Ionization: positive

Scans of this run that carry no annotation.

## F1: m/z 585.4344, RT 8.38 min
125.082=2.6
215.126=3.0
217.129=2.4
253.121=2.4
309.282=4.3
311.290=2.7
333.170=3.0
475.995=4.6
547.454=3.0
554.364=2.9
581.429=2.5
582.399=4.2
583.075=2.6
583.277=3.1
583.317=3.7
583.375=4.6
583.458=13.6
585.435=100.0

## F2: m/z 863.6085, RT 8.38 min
215.126=3.5
247.046=3.4
283.264=4.5
310.281=4.1
429.377=7.3
430.377=4.8
439.350=3.3
795.522=3.1
859.533=7.0
859.591=4.5
860.068=4.4
860.530=9.0
860.583=5.6
861.055=5.2
861.565=11.8
861.633=8.0
862.041=5.8
863.606=100.0

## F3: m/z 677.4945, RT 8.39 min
156.109=3.7
177.126=3.4
199.097=4.9
218.092=3.2
311.292=3.7
318.180=3.5
319.183=3.8
331.194=3.2
489.337=3.7
524.376=3.8
673.454=4.7
673.992=3.6
674.476=12.2
674.940=3.4
674.995=3.8
675.459=22.4
675.927=6.8
677.492=100.0

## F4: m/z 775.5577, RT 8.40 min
115.076=2.3
214.136=1.6
244.166=1.5
272.180=1.6
308.261=1.8
309.278=1.8
339.327=3.2
411.366=2.5
612.529=2.9
677.531=1.5
750.015=1.5
771.515=6.8
772.020=9.6
772.508=11.3
772.653=1.5
773.016=2.4
773.525=10.3
775.555=100.0

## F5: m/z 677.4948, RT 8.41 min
133.086=2.9
181.121=3.3
184.071=3.7
188.099=3.3
309.274=5.3
311.297=4.8
418.222=3.4
636.525=3.0
673.480=4.4
674.408=3.0
674.467=11.8
674.505=11.2
674.911=3.5
675.375=3.0
675.461=18.7
675.523=11.0
675.979=3.0
677.497=100.0

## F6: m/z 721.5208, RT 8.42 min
184.075=3.6
199.135=2.1
309.277=5.0
310.280=2.3
311.292=4.5
325.273=2.3
339.330=3.0
717.430=2.6
717.480=2.4
717.549=7.3
718.449=9.0
718.514=7.1
718.972=2.8
719.404=2.3
719.493=9.8
719.554=5.8
719.989=3.4
721.521=100.0

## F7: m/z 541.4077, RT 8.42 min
111.083=3.3
143.085=4.3
155.067=3.7
203.131=4.2
241.161=3.8
265.073=5.0
283.150=3.4
302.276=4.1
323.156=3.6
523.434=5.0
538.281=3.6
538.359=6.0
538.583=4.2
538.641=3.4
539.274=5.5
539.372=4.2
539.433=8.0
541.410=100.0

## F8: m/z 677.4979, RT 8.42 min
115.059=2.6
154.081=2.7
157.130=3.7
175.135=4.1
182.100=3.0
184.071=5.2
218.079=3.7
227.129=4.1
248.108=2.8
249.141=2.8
309.275=4.4
339.324=3.1
365.250=2.7
674.454=7.3
674.529=2.6
675.474=15.7
675.964=3.6
677.495=100.0

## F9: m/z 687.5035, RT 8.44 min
101.059=1.3
149.100=1.5
223.062=1.9
239.091=1.3
275.148=1.5
333.262=1.4
339.327=1.8
359.027=1.3
371.108=1.5
429.088=1.4
431.282=1.4
666.960=1.5
684.451=2.3
684.508=3.7
685.009=1.8
685.428=3.9
685.496=14.0
687.502=100.0

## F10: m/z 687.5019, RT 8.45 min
261.229=0.8
281.053=0.9
285.005=1.0
309.281=1.1
311.298=2.1
340.330=1.0
361.237=0.9
375.201=2.2
427.368=0.9
545.854=0.9
684.117=0.8
684.466=1.5
684.926=0.8
684.958=1.0
685.333=0.9
685.391=0.9
685.493=5.6
687.501=100.0

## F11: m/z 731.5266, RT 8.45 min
101.059=2.6
155.101=2.8
157.122=2.6
194.124=2.9
201.133=3.7
283.148=3.7
309.276=4.9
337.237=2.7
393.321=2.5
407.372=2.8
683.988=2.5
728.464=6.5
728.534=3.7
728.970=3.8
729.455=6.1
729.523=17.1
729.968=4.7
731.528=100.0

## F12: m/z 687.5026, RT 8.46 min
141.093=0.9
233.176=0.9
258.157=0.9
337.240=1.1
339.330=0.8
375.192=1.0
401.269=0.9
421.291=0.8
430.252=1.0
540.343=0.8
666.488=0.8
684.470=2.1
684.502=1.6
684.976=1.6
685.351=2.1
685.483=6.5
685.954=1.4
687.501=100.0

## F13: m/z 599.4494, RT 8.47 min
81.032=1.7
117.090=2.1
184.987=1.8
214.150=2.4
227.127=2.0
243.172=1.6
260.238=1.9
345.208=2.9
423.338=1.8
427.287=1.8
560.507=2.1
561.512=6.0
578.518=1.9
596.392=2.2
597.298=1.9
597.370=3.7
597.443=10.6
599.450=100.0

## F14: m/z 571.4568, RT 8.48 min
89.057=3.2
121.116=2.5
177.120=4.0
187.100=2.2
200.869=2.4
209.117=2.0
235.199=2.0
281.140=2.0
315.181=3.1
317.170=18.7
317.338=2.7
337.096=2.2
423.357=5.3
568.387=3.2
568.434=2.5
569.414=8.1
569.597=2.2
571.454=100.0

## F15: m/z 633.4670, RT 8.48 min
85.104=2.2
147.102=2.8
151.072=2.6
155.098=3.0
161.095=3.5
243.182=2.7
276.203=2.4
283.264=2.7
299.060=2.6
339.325=2.3
403.335=2.3
429.373=2.3
630.416=3.8
630.449=2.7
631.356=2.3
631.432=7.7
631.515=3.5
633.470=100.0

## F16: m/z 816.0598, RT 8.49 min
117.099=5.8
174.074=4.3
221.137=9.1
321.174=5.1
503.325=5.0
811.526=8.6
812.007=7.6
812.528=27.5
812.841=5.0
813.027=21.9
813.086=16.9
813.566=28.6
814.023=8.0
814.100=4.8
814.142=7.4
814.406=5.1
814.544=52.2
816.066=100.0

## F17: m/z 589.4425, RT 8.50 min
97.102=3.7
127.037=3.3
159.117=3.0
206.966=2.4
237.189=2.8
243.145=2.8
255.087=2.5
339.325=5.1
377.046=2.4
395.365=4.8
412.364=3.1
413.384=2.5
558.008=2.5
586.023=3.1
586.381=2.8
586.408=4.5
587.412=13.3
589.442=100.0

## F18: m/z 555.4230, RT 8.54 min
81.071=3.5
146.097=3.6
201.160=3.8
226.109=3.5
295.200=3.1
300.354=3.5
308.225=3.3
535.470=4.3
537.407=6.2
551.626=4.3
552.393=6.0
552.631=11.3
553.347=3.3
553.399=4.3
553.505=3.7
553.870=4.1
553.914=3.6
555.422=100.0

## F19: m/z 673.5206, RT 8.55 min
109.102=3.0
178.094=3.0
189.119=3.6
269.176=3.4
283.266=3.5
289.148=3.9
363.255=2.6
418.226=2.8
419.223=3.8
570.913=2.8
611.459=4.8
670.441=3.7
670.519=4.6
670.950=6.6
671.409=3.8
671.456=6.9
671.498=15.3
673.524=100.0

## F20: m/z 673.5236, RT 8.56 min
101.060=2.2
224.986=3.0
299.118=4.1
310.226=2.3
377.235=2.4
379.323=2.4
411.367=3.9
417.228=2.9
423.355=8.8
485.353=2.6
670.489=9.4
670.535=5.3
670.586=3.3
670.935=3.4
671.375=3.4
671.447=7.7
671.504=12.8
673.520=100.0

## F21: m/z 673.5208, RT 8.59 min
143.101=2.2
177.108=2.8
309.282=2.2
388.263=2.3
411.363=3.6
417.221=2.6
418.233=2.6
602.483=2.2
634.279=2.3
653.479=2.3
669.482=2.6
670.094=2.8
670.496=3.3
670.951=5.9
671.426=9.3
671.506=34.4
671.911=2.6
673.522=100.0

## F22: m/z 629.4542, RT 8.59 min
81.029=38.0
89.055=30.7
101.095=23.3
115.114=38.7
117.093=44.7
157.126=27.3
164.994=22.0
167.130=25.3
173.157=74.7
211.094=38.7
214.156=62.7
301.724=22.0
439.295=26.0
626.418=48.0
626.463=58.6
626.912=100.0
627.437=64.0
627.491=76.0

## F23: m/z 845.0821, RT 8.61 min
133.084=3.8
157.125=3.6
301.147=3.9
307.264=4.6
309.266=5.9
311.287=4.2
841.049=3.9
841.486=4.1
841.547=12.8
841.602=13.8
841.772=3.9
842.063=14.5
842.510=6.1
842.596=9.0
842.760=3.9
843.039=5.3
843.112=6.2
845.082=100.0

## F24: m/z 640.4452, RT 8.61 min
173.145=5.8
186.126=6.4
216.165=5.8
271.161=5.2
309.274=6.5
311.299=7.3
326.302=6.2
339.329=6.4
343.237=5.5
381.214=7.8
385.233=5.5
454.865=5.5
636.920=5.9
637.463=19.6
637.987=6.4
638.049=5.5
638.444=14.8
640.443=100.0

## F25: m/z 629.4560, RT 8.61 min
99.081=23.3
146.108=22.1
155.106=20.9
173.153=38.6
214.150=38.6
215.160=27.6
217.157=20.9
313.204=23.3
315.208=18.4
359.223=19.0
411.366=25.1
455.380=25.1
534.352=19.0
626.419=88.3
626.643=19.6
626.913=37.4
627.403=95.7
627.474=100.0

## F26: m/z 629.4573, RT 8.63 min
81.030=19.3
149.126=13.8
185.133=26.2
214.152=33.5
231.193=13.8
243.174=37.2
267.177=13.8
322.209=13.8
345.205=20.6
347.191=17.4
359.304=13.8
371.254=16.5
414.129=14.7
459.207=16.5
577.130=15.1
610.749=19.3
627.368=23.4
627.461=100.0

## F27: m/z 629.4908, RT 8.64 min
117.091=2.3
185.134=4.5
197.116=2.4
243.179=2.8
345.205=2.9
356.211=2.5
364.251=3.5
371.246=3.6
421.381=2.8
471.327=2.6
567.263=3.1
596.495=2.4
603.469=2.5
609.444=2.7
626.469=3.9
627.408=4.1
627.481=13.3
629.498=100.0

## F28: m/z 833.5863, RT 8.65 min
117.091=100.0
175.134=30.4
215.146=29.5
244.165=36.3
273.188=23.0
302.209=17.1
331.223=22.7
360.249=16.8
652.587=20.9
679.461=18.3
829.562=57.8
829.627=30.7
830.539=57.8
831.009=27.1
831.542=36.9
831.589=32.7
832.074=26.2
833.593=67.8

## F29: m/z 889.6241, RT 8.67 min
89.065=5.1
133.083=5.7
309.276=4.7
310.281=7.3
447.201=4.3
513.687=4.3
579.297=4.2
801.569=6.4
885.543=5.4
885.616=11.5
885.871=4.2
886.010=5.6
886.071=6.1
886.625=9.9
887.574=10.4
887.647=16.3
888.073=10.0
889.626=100.0

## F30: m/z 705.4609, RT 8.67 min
117.090=16.6
171.137=37.2
175.135=15.9
418.224=28.6
419.226=17.2
419.259=17.9
469.334=14.8
481.307=15.5
563.380=20.3
701.482=27.9
701.950=29.7
702.478=93.5
702.536=16.6
702.976=42.1
703.374=15.5
703.492=92.1
703.575=14.8
705.455=100.0
